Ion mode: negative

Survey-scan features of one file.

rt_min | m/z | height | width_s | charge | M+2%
0.95 | 819.144 | 3.7e2 | 2 | - | -
0.95 | 337.075 | 3.4e2 | 2 | 1 | -
0.95 | 1161.266 | 3.4e2 | 2 | - | -
0.95 | 376.037 | 2.6e2 | 2 | - | -
0.95 | 1004.205 | 1.6e2 | 3 | - | -
0.95 | 342.113 | 1.6e2 | 3 | - | -
0.95 | 622.146 | 1.4e2 | 2 | - | -
0.95 | 323.029 | 1.4e2 | 3 | - | -
0.95 | 539.136 | 1.4e2 | 4 | - | -
0.95 | 179.055 | 1.3e2 | 3 | - | -
0.95 | 189.003 | 1.1e2 | 2 | - | -
0.95 | 557.951 | 1.1e2 | 3 | - | -
0.95 | 232.888 | 1.1e2 | 4 | - | -
0.95 | 955.078 | 9.8e1 | 3 | - | -
0.95 | 913.256 | 9.6e1 | 3 | - | -
0.95 | 113.033 | 9.1e1 | 3 | - | -
0.95 | 760.076 | 8.6e1 | 4 | - | -
0.96 | 643.168 | 1.8e2 | 2 | 1 | -
0.96 | 115.002 | 1.8e2 | 4 | - | -
0.96 | 503.158 | 1.7e2 | 3 | - | -
0.96 | 438.023 | 7.7e1 | 3 | - | -
0.96 | 535.039 | 6.2e1 | 12 | - | -
0.96 | 129.019 | 4.4e1 | 4 | - | -
0.96 | 540.050 | 2.5e2 | 4 | - | -
0.96 | 378.091 | 5.6e1 | 4 | - | -
0.97 | 211.901 | 4.6e1 | 2 | - | -
0.98 | 133.014 | 1.2e2 | 9 | - | -
0.98 | 165.909 | 4.4e1 | 6 | - | -
1.00 | 603.000 | 8.5e1 | 3 | - | -
1.01 | 232.883 | 5.5e1 | 6 | - | -
1.02 | 566.051 | 9.0e1 | 10 | - | -
1.06 | 142.998 | 4.7e1 | 20 | - | -
1.15 | 503.160 | 8.4e1 | 6 | - | -
1.23 | 175.025 | 7.3e1 | 4 | - | -
1.23 | 643.171 | 4.9e1 | 6 | - | -
1.24 | 344.034 | 5.6e1 | 6 | - | -
1.27 | 272.088 | 5.0e1 | 5 | - | -
1.29 | 344.029 | 5.2e1 | 5 | - | -
1.31 | 819.006 | 8.9e1 | 3 | - | -
1.31 | 137.008 | 4.9e1 | 34 | - | -
1.32 | 422.025 | 6.6e2 | 3 | 1 | 28
1.34 | 456.948 | 6.3e1 | 5 | - | -
1.38 | 248.848 | 7.5e1 | 5 | - | -
1.38 | 1134.014 | 7.1e1 | 8 | - | -
1.39 | 755.012 | 1.9e3 | 25 | 1 | 32
1.39 | 1152.011 | 7.5e1 | 16 | 1 | 72
1.40 | 1131.014 | 1.5e2 | 12 | - | -
1.40 | 248.844 | 6.6e1 | 8 | - | -
1.40 | 1114.054 | 6.1e1 | 5 | - | -
1.40 | 691.026 | 5.4e1 | 6 | - | -
1.40 | 867.953 | 5.1e1 | 7 | - | -
1.40 | 358.594 | 3.5e2 | 6 | - | -
1.40 | 358.474 | 2.7e2 | 6 | - | -
1.41 | 759.006 | 9.2e1 | 8 | - | -
1.41 | 740.034 | 5.5e1 | 5 | - | -
1.42 | 868.942 | 7.1e1 | 6 | - | -
1.43 | 637.108 | 1.1e2 | 5 | - | -
1.43 | 607.904 | 4.4e1 | 7 | - | -
1.44 | 1024.140 | 1.6e3 | 8 | 1 | 33
1.44 | 1421.139 | 1.1e2 | 6 | 1 | -
1.45 | 357.989 | 3.6e3 | 24 | - | -
1.45 | 1690.255 | 8.5e1 | 8 | 1 | -
1.45 | 1077.052 | 6.6e1 | 5 | 1 | -
1.45 | 357.673 | 4.6e1 | 3 | - | -
1.45 | 248.853 | 5.1e1 | 2 | - | -
1.46 | 718.043 | 2.0e2 | 10 | - | -
1.46 | 703.064 | 1.4e2 | 8 | 1 | 34
1.46 | 815.988 | 7.1e1 | 9 | - | -
1.46 | 667.105 | 6.3e1 | 6 | - | -
1.46 | 720.040 | 5.8e1 | 8 | 1 | -
1.47 | 1027.141 | 1.8e2 | 8 | 1 | -
1.47 | 665.110 | 1.7e2 | 8 | - | -
1.47 | 272.090 | 8.9e1 | 7 | - | -
1.47 | 1691.245 | 6.2e1 | 7 | 1 | 44
1.48 | 306.076 | 2.9e2 | 7 | - | -
1.48 | 1077.065 | 6.2e1 | 5 | - | -
1.48 | 1080.072 | 4.5e1 | 9 | - | -
1.48 | 307.083 | 4.4e1 | 6 | - | -
1.49 | 666.092 | 8.2e1 | 3 | - | -
1.49 | 457.957 | 6.4e1 | 6 | - | -
1.49 | 254.078 | 5.6e1 | 8 | - | -
1.51 | 839.114 | 4.2e1 | 6 | - | -
1.53 | 540.050 | 1.5e2 | 7 | 1 | 5
1.53 | 456.949 | 1.1e2 | 26 | - | -
1.53 | 565.048 | 5.0e1 | 12 | - | -
1.54 | 1021.132 | 1.3e2 | 7 | 1 | 26
1.55 | 1380.185 | 4.5e1 | 6 | - | -
1.56 | 428.951 | 5.2e1 | 22 | - | -
1.56 | 345.914 | 5.0e1 | 5 | - | -
1.58 | 743.018 | 7.2e1 | 6 | - | -
1.59 | 508.912 | 4.4e1 | 16 | - | -
1.61 | 691.015 | 6.0e1 | 12 | - | -
1.62 | 773.973 | 4.3e1 | 12 | - | -
1.62 | 1135.004 | 5.6e1 | 4 | - | -
1.62 | 527.966 | 4.3e1 | 5 | - | -
1.64 | 868.944 | 9.0e1 | 14 | 1 | 43
1.64 | 520.085 | 4.3e1 | 4 | - | -
1.65 | 769.969 | 8.6e2 | 12 | - | -
1.66 | 259.012 | 3.6e2 | 12 | - | -
1.66 | 1136.030 | 6.4e1 | 8 | - | -
1.66 | 1115.056 | 5.7e1 | 10 | - | -
1.66 | 278.076 | 5.3e1 | 5 | - | -
1.66 | 692.022 | 5.3e1 | 7 | - | -
1.67 | 771.969 | 2.3e2 | 12 | 1 | -
1.67 | 1100.055 | 9.2e1 | 6 | - | -
1.67 | 767.978 | 7.2e1 | 13 | - | -
1.67 | 227.023 | 6.9e1 | 6 | - | -
1.67 | 834.974 | 6.3e1 | 8 | - | -
1.67 | 195.974 | 6.2e1 | 8 | - | -
1.67 | 1128.019 | 6.1e1 | 5 | - | -
1.67 | 850.936 | 5.7e1 | 9 | - | -
1.67 | 770.974 | 2.6e2 | 13 | - | -
1.67 | 358.317 | 1.4e2 | 6 | - | -
1.67 | 797.015 | 1.3e2 | 6 | 1 | 28
1.67 | 362.034 | 1.0e2 | 16 | - | -
1.67 | 241.003 | 8.6e1 | 10 | - | -
1.67 | 195.033 | 8.1e1 | 12 | - | -
1.67 | 179.998 | 5.9e1 | 11 | - | -
1.67 | 517.939 | 4.9e1 | 3 | - | -
1.67 | 1076.089 | 4.9e1 | 4 | - | -
1.68 | 359.018 | 2.2e3 | 24 | - | -
1.68 | 437.984 | 7.7e2 | 8 | 1 | 16
1.68 | 717.058 | 7.0e2 | 9 | 1 | 26
1.68 | 161.986 | 2.2e2 | 14 | - | -
1.68 | 116.017 | 1.9e2 | 10 | - | -
1.68 | 274.990 | 1.9e2 | 6 | - | -
1.68 | 1114.052 | 1.0e2 | 12 | - | -
1.68 | 1116.045 | 4.5e1 | 11 | - | -
1.69 | 360.013 | 2.0e3 | 24 | - | -
1.69 | 358.596 | 1.0e3 | 10 | - | -
1.69 | 358.470 | 9.1e2 | 9 | - | -
1.69 | 1130.013 | 6.8e2 | 11 | 1 | 57
1.69 | 1129.008 | 4.0e2 | 10 | - | -
1.69 | 741.021 | 2.9e2 | 14 | 1 | 24
1.69 | 361.041 | 2.1e2 | 23 | - | -
1.69 | 637.102 | 1.4e2 | 10 | 1 | 24
1.69 | 362.029 | 1.0e2 | 6 | - | -
1.69 | 849.931 | 5.7e1 | 9 | - | -
1.69 | 692.011 | 4.7e1 | 6 | - | -
1.70 | 739.040 | 2.4e2 | 25 | 1 | -
1.70 | 690.014 | 2.3e2 | 14 | - | -
1.70 | 290.985 | 9.5e1 | 9 | - | -
1.70 | 1100.068 | 8.8e1 | 3 | - | -
1.70 | 867.939 | 8.0e1 | 12 | - | -
1.70 | 520.084 | 5.1e1 | 5 | - | -
1.70 | 508.904 | 4.6e1 | 6 | - | -
1.70 | 869.936 | 4.6e1 | 4 | - | -
1.71 | 278.070 | 5.0e1 | 12 | - | -
1.73 | 248.847 | 9.6e1 | 16 | - | -
1.74 | 526.954 | 6.7e1 | 6 | - | -
1.74 | 128.035 | 5.7e1 | 5 | - | -
1.75 | 388.043 | 1.4e2 | 6 | - | -
1.87 | 764.221 | 9.7e1 | 3 | 1 | -
1.87 | 390.054 | 8.0e1 | 3 | - | -
1.89 | 611.140 | 9.6e2 | 4 | 1 | 14
1.89 | 180.065 | 1.2e2 | 4 | - | -
1.89 | 664.057 | 1.1e2 | 4 | - | -
1.89 | 666.060 | 4.6e1 | 3 | 1 | -
1.90 | 631.168 | 5.5e1 | 5 | - | -
1.91 | 513.145 | 1.6e2 | 5 | 1 | -
1.97 | 645.185 | 1.6e2 | 4 | - | -
1.97 | 515.163 | 1.4e2 | 3 | - | -
1.97 | 130.086 | 4.4e1 | 3 | - | -
1.98 | 763.213 | 2.6e2 | 3 | 1 | -
2.00 | 360.028 | 4.7e1 | 10 | - | -
2.01 | 450.052 | 6.5e1 | 3 | - | -
2.02 | 647.201 | 1.4e2 | 5 | 1 | -
2.05 | 685.182 | 1.3e2 | 4 | 1 | -
2.06 | 130.086 | 7.5e1 | 4 | - | -
2.10 | 645.183 | 1.2e2 | 4 | - | -
2.11 | 359.027 | 4.2e1 | 5 | - | -
2.12 | 402.050 | 5.1e1 | 3 | - | -
2.16 | 341.093 | 5.0e1 | 5 | - | -
2.19 | 137.009 | 4.8e1 | 29 | - | -
2.22 | 303.072 | 4.7e1 | 3 | - | -
2.24 | 500.140 | 1.7e2 | 2 | 1 | -
2.26 | 611.150 | 4.2e1 | 5 | - | -
2.28 | 362.031 | 7.6e1 | 4 | - | -
2.29 | 490.070 | 4.3e1 | 5 | - | -
2.30 | 372.035 | 1.6e3 | 3 | - | -
2.30 | 373.045 | 2.9e2 | 4 | - | -
2.30 | 374.042 | 2.6e2 | 4 | - | -
2.30 | 325.108 | 4.6e1 | 3 | - | -
2.30 | 470.961 | 4.6e1 | 3 | - | -
2.32 | 536.111 | 2.5e2 | 3 | - | -
2.32 | 137.009 | 4.4e1 | 20 | - | -
2.32 | 538.100 | 4.3e1 | 3 | - | -
2.32 | 147.066 | 4.2e1 | 3 | - | -
2.39 | 464.069 | 4.3e2 | 3 | - | -
2.39 | 466.067 | 8.6e1 | 2 | - | -
2.39 | 481.060 | 8.4e1 | 3 | - | -
2.40 | 358.032 | 8.7e1 | 3 | - | -
2.41 | 224.052 | 3.4e2 | 3 | - | -
2.41 | 163.039 | 8.4e1 | 2 | - | -
2.41 | 225.060 | 6.8e1 | 3 | - | -
2.41 | 119.049 | 4.3e1 | 3 | - | -
2.43 | 208.060 | 1.8e2 | 2 | - | -
2.43 | 179.037 | 5.4e1 | 4 | - | -
2.44 | 341.089 | 1.8e2 | 3 | - | -
2.45 | 358.028 | 7.7e1 | 14 | - | -
